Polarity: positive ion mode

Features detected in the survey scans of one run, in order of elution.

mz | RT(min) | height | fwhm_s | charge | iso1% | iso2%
573.512 | 17.15 | 2.9e1 | 6 | - | - | -
665.672 | 17.15 | 2.9e1 | 8 | - | - | -
546.517 | 17.15 | 2.2e1 | 4 | - | - | -
559.511 | 17.15 | 2.1e1 | 4 | - | - | -
699.648 | 17.15 | 1.9e1 | 4 | - | - | -
489.423 | 17.15 | 1.1e1 | 9 | - | - | -
688.674 | 17.16 | 4.1e1 | 4 | - | - | -
563.532 | 17.16 | 3.0e1 | 5 | - | - | -
712.682 | 17.16 | 2.0e1 | 4 | - | - | -
149.028 | 17.16 | 1.9e1 | 4 | - | - | -
619.453 | 17.16 | 1.8e1 | 4 | - | - | -
129.997 | 17.16 | 1.8e1 | 2 | - | - | -
528.554 | 17.16 | 1.8e1 | 11 | - | - | -
542.555 | 17.16 | 1.6e1 | 4 | - | - | -
499.509 | 17.16 | 1.4e1 | 5 | - | - | -
513.522 | 17.16 | 1.3e1 | 7 | - | - | -
662.659 | 17.17 | 4.5e1 | 7 | - | - | -
536.527 | 17.17 | 4.3e1 | 40 | - | - | -
182.193 | 17.17 | 3.5e1 | 5 | - | - | -
265.975 | 17.17 | 2.7e1 | 8 | - | - | -
525.524 | 17.17 | 2.3e1 | 11 | - | - | -
666.609 | 17.17 | 1.9e1 | 5 | - | - | -
657.611 | 17.17 | 1.9e1 | 3 | - | - | -
587.532 | 17.17 | 3.3e1 | 9 | - | - | -
625.637 | 17.17 | 2.5e1 | 4 | - | - | -
414.272 | 17.17 | 1.4e1 | 4 | - | - | -
197.979 | 17.17 | 1.0e1 | 4 | - | - | -
690.679 | 17.18 | 3.8e1 | 5 | - | - | -
730.715 | 17.18 | 2.5e1 | 6 | - | - | -
621.615 | 17.19 | 4.2e1 | 4 | - | - | -
644.618 | 17.19 | 4.1e1 | 4 | - | - | -
581.587 | 17.19 | 4.1e1 | 5 | - | - | -
526.534 | 17.19 | 3.9e1 | 5 | - | - | -
273.174 | 17.19 | 3.7e1 | 5 | - | - | -
651.666 | 17.19 | 3.0e1 | 5 | - | - | -
438.397 | 17.19 | 1.9e1 | 5 | - | - | -
506.472 | 17.19 | 1.8e1 | 6 | - | - | -
567.578 | 17.20 | 3.6e1 | 10 | - | - | -
217.115 | 17.20 | 2.3e1 | 6 | - | - | -
226.958 | 17.20 | 2.2e1 | 5 | - | - | -
354.279 | 17.20 | 6.8e0 | 4 | - | - | -
712.239 | 17.20 | 6.5e0 | 4 | - | - | -
702.685 | 17.21 | 3.6e1 | 8 | - | - | -
534.506 | 17.21 | 3.6e1 | 6 | - | - | -
520.496 | 17.21 | 2.4e1 | 4 | - | - | -
391.295 | 17.21 | 2.3e1 | 6 | - | - | -
408.358 | 17.21 | 1.3e1 | 4 | - | - | -
609.615 | 17.22 | 4.3e1 | 4 | - | - | -
589.551 | 17.22 | 3.8e1 | 4 | - | - | -
543.468 | 17.22 | 1.9e1 | 8 | - | - | -
504.459 | 17.22 | 1.5e1 | 14 | - | - | -
553.551 | 17.23 | 3.3e1 | 6 | - | - | -
569.593 | 17.23 | 3.2e1 | 4 | - | - | -
663.642 | 17.23 | 3.1e1 | 5 | - | - | -
670.621 | 17.23 | 2.9e1 | 4 | - | - | -
498.511 | 17.23 | 2.5e1 | 6 | - | - | -
716.206 | 17.23 | 6.1e0 | 7 | - | - | -
540.551 | 17.23 | 4.4e1 | 6 | - | - | -
601.551 | 17.23 | 3.6e1 | 5 | - | - | -
524.533 | 17.23 | 3.3e1 | 5 | - | - | -
526.435 | 17.23 | 2.5e1 | 4 | - | - | -
644.616 | 17.24 | 4.4e1 | 3 | - | - | -
103.962 | 17.24 | 2.6e1 | 12 | - | - | -
558.502 | 17.24 | 1.8e1 | 5 | - | - | -
422.389 | 17.24 | 1.5e1 | 3 | - | - | -
588.556 | 17.25 | 4.4e1 | 18 | - | - | -
538.546 | 17.25 | 4.4e1 | 3 | - | - | -
637.636 | 17.25 | 3.6e1 | 5 | - | - | -
682.658 | 17.25 | 3.6e1 | 7 | - | - | -
631.597 | 17.25 | 3.4e1 | 3 | - | - | -
575.411 | 17.25 | 1.6e1 | 6 | - | - | -
699.664 | 17.25 | 1.4e1 | 5 | - | - | -
678.692 | 17.26 | 4.5e1 | 6 | - | - | -
647.634 | 17.26 | 4.1e1 | 11 | - | - | -
487.367 | 17.26 | 3.5e1 | 8 | - | - | -
510.512 | 17.26 | 2.8e1 | 3 | - | - | -
698.651 | 17.26 | 2.4e1 | 4 | - | - | -
685.639 | 17.26 | 2.3e1 | 4 | - | - | -
466.420 | 17.26 | 2.1e1 | 4 | - | - | -
129.989 | 17.26 | 1.8e1 | 4 | - | - | -
480.466 | 17.26 | 1.4e1 | 4 | - | - | -
740.682 | 17.27 | 2.0e1 | 7 | - | - | -
124.093 | 17.27 | 1.6e1 | 5 | - | - | -
677.561 | 17.27 | 9.0e0 | 5 | - | - | -
615.578 | 17.28 | 3.2e1 | 5 | - | - | -
684.641 | 17.28 | 2.2e1 | 3 | - | - | -
569.587 | 17.28 | 1.8e1 | 5 | - | - | -
751.524 | 17.28 | 1.2e1 | 4 | - | - | -
536.518 | 17.28 | 4.2e1 | 7 | - | - | -
526.545 | 17.28 | 4.1e1 | 11 | - | - | -
560.521 | 17.28 | 3.4e1 | 10 | - | - | -
549.515 | 17.28 | 2.6e1 | 4 | - | - | -
129.994 | 17.28 | 1.9e1 | 8 | - | - | -
558.513 | 17.28 | 1.7e1 | 4 | - | - | -
111.021 | 17.28 | 1.2e1 | 16 | - | - | -
136.023 | 17.28 | 1.0e1 | 9 | - | - | -
678.673 | 17.29 | 4.0e1 | 5 | - | - | -
623.622 | 17.29 | 3.9e1 | 4 | - | - | -
603.568 | 17.29 | 3.6e1 | 12 | - | - | -
546.521 | 17.29 | 2.4e1 | 8 | - | - | -
